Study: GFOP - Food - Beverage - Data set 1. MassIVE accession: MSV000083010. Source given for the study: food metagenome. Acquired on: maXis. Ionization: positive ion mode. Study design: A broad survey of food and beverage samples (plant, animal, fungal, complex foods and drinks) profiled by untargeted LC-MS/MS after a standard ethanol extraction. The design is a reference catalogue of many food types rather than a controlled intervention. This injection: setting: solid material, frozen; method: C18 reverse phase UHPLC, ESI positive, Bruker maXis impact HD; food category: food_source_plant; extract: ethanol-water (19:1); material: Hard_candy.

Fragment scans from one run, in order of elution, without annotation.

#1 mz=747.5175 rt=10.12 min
109.101 ... 507, 123.116 ... 494, 137.129 ... 490, 184.072 ... 6807, 185.077 ... 453, 239.236 ... 519, 263.238 ... 981, 308.296 ... 602, 313.272 ... 737, 337.272 ... 598, 341.306 ... 445, 575.505 ... 10000, 576.509 ... 3630, 577.513 ... 923, 603.537 ... 6372, 604.534 ... 3027, 605.551 ... 1648.

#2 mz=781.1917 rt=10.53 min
184.073 ... 10000, 185.076 ... 535, 355.069 ... 499, 781.189 ... 1450.

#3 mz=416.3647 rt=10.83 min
150.066 ... 1266, 151.075 ... 10000, 152.079 ... 1332, 177.086 ... 583, 191.107 ... 1910, 416.365 ... 2050.

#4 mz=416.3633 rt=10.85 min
150.066 ... 1351, 151.075 ... 10000, 152.080 ... 1539, 177.091 ... 739, 191.106 ... 2023, 205.120 ... 405, 416.368 ... 2070.

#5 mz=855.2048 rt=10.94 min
149.045 ... 693, 167.056 ... 495, 223.064 ... 1631, 224.061 ... 518, 239.094 ... 405, 281.051 ... 574, 283.033 ... 449, 285.009 ... 999, 286.012 ... 437, 297.082 ... 562, 299.061 ... 1963, 300.062 ... 1110, 301.060 ... 873, 355.069 ... 4111, 356.072 ... 3284, 357.069 ... 3218, 358.069 ... 847, 359.030 ... 1622, 360.032 ... 1124, 361.026 ... 839, 371.102 ... 1415, 372.100 ... 1110, 373.101 ... 1473, 374.094 ... 600, 429.095 ... 941, 430.089 ... 600, 431.086 ... 842, 855.206 ... 10000.

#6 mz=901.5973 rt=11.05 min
87.043 ... 259, 200.120 ... 255, 206.015 ... 281, 290.041 ... 453, 308.048 ... 332, 326.060 ... 1674, 365.104 ... 271, 417.242 ... 316, 533.328 ... 393, 601.516 ... 1312, 602.527 ... 243, 707.457 ... 399, 765.477 ... 291, 901.597 ... 10000.

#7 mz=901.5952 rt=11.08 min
290.039 ... 968, 326.062 ... 2808, 599.500 ... 409, 601.518 ... 734, 602.520 ... 459, 695.468 ... 396, 707.470 ... 338, 901.597 ... 10000.

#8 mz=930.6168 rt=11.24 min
164.009 ... 454, 326.062 ... 645, 365.101 ... 391, 475.284 ... 395, 591.371 ... 297, 621.494 ... 465, 649.413 ... 418, 650.427 ... 418, 707.446 ... 348, 762.510 ... 900, 763.511 ... 555, 930.614 ... 10000.

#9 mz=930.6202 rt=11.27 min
164.009 ... 796, 621.489 ... 586, 762.510 ... 1035, 763.514 ... 400, 930.615 ... 10000.

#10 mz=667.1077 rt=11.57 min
365.114 ... 517, 475.291 ... 396, 651.764 ... 609, 652.100 ... 527, 667.104 ... 10000.

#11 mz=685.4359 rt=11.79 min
685.436 ... 10000.

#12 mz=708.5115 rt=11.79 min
439.202 ... 1110, 495.265 ... 7007, 496.271 ... 2168, 497.271 ... 415, 551.330 ... 9932, 552.334 ... 3342, 553.336 ... 770, 607.388 ... 10000, 608.394 ... 4543, 609.394 ... 587, 663.455 ... 8296, 664.457 ... 3972, 665.459 ... 816.

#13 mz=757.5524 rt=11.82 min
101.065 ... 441, 184.071 ... 702, 461.361 ... 450, 467.412 ... 711, 489.387 ... 450, 686.444 ... 490, 689.568 ... 10000, 690.569 ... 4951, 691.580 ... 1332, 755.461 ... 450.

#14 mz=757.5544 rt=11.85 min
184.076 ... 457, 411.346 ... 468, 439.380 ... 654, 467.406 ... 820, 468.405 ... 418, 489.388 ... 506, 495.429 ... 435, 621.487 ... 424, 689.567 ... 10000, 690.578 ... 4407, 691.576 ... 1111.

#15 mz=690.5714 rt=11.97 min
405.300 ... 813, 411.345 ... 2483, 412.351 ... 687, 433.328 ... 1295, 439.379 ... 1420, 467.411 ... 1973, 489.391 ... 732, 490.399 ... 849, 551.500 ... 1188, 687.130 ... 2259, 687.452 ... 3162, 690.571 ... 10000.

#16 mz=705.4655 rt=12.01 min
452.284 ... 639, 551.322 ... 540, 607.388 ... 615, 641.508 ... 5754, 642.516 ... 1847, 690.463 ... 1167, 705.465 ... 10000.

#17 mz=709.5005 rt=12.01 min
495.267 ... 672, 551.331 ... 491, 641.512 ... 10000, 642.516 ... 3708, 643.523 ... 978, 705.800 ... 3452, 706.134 ... 3521, 706.465 ... 2734, 706.805 ... 1134, 707.462 ... 458.

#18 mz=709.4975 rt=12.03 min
325.207 ... 473, 551.328 ... 536, 641.513 ... 10000, 642.513 ... 3940, 643.513 ... 821, 663.457 ... 713, 690.465 ... 1060, 705.468 ... 952, 705.801 ... 5669, 706.135 ... 7412, 706.465 ... 5078, 706.814 ... 1140, 707.136 ... 587, 707.457 ... 570.

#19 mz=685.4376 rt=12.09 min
90.978 ... 487, 433.329 ... 469, 615.494 ... 5806, 616.499 ... 2124, 617.502 ... 806, 683.429 ... 578, 685.434 ... 10000.

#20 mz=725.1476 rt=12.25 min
394.248 ... 582, 661.536 ... 594, 685.431 ... 6123, 686.440 ... 2383, 687.437 ... 652, 705.799 ... 754, 709.475 ... 856, 723.532 ... 575, 725.149 ... 10000.

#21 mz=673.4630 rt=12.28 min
383.317 ... 936, 405.302 ... 541, 439.380 ... 548, 461.365 ... 527, 605.474 ... 10000, 606.477 ... 3738, 607.482 ... 1014.

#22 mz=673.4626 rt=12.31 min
383.319 ... 1560, 384.321 ... 471, 405.299 ... 970, 439.379 ... 638, 461.361 ... 774, 605.474 ... 10000, 606.479 ... 3586, 607.482 ... 828.

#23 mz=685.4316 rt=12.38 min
683.431 ... 864, 685.437 ... 10000.

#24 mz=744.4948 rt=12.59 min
463.219 ... 545, 617.510 ... 590, 728.816 ... 641, 729.139 ... 506, 729.499 ... 897, 729.825 ... 577, 741.437 ... 622, 744.491 ... 10000.

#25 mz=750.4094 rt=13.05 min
709.382 ... 10000, 710.386 ... 3896, 711.378 ... 4663, 712.382 ... 1539.

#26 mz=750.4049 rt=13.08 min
709.381 ... 10000, 710.383 ... 4558, 711.380 ... 5132, 712.382 ... 1802.
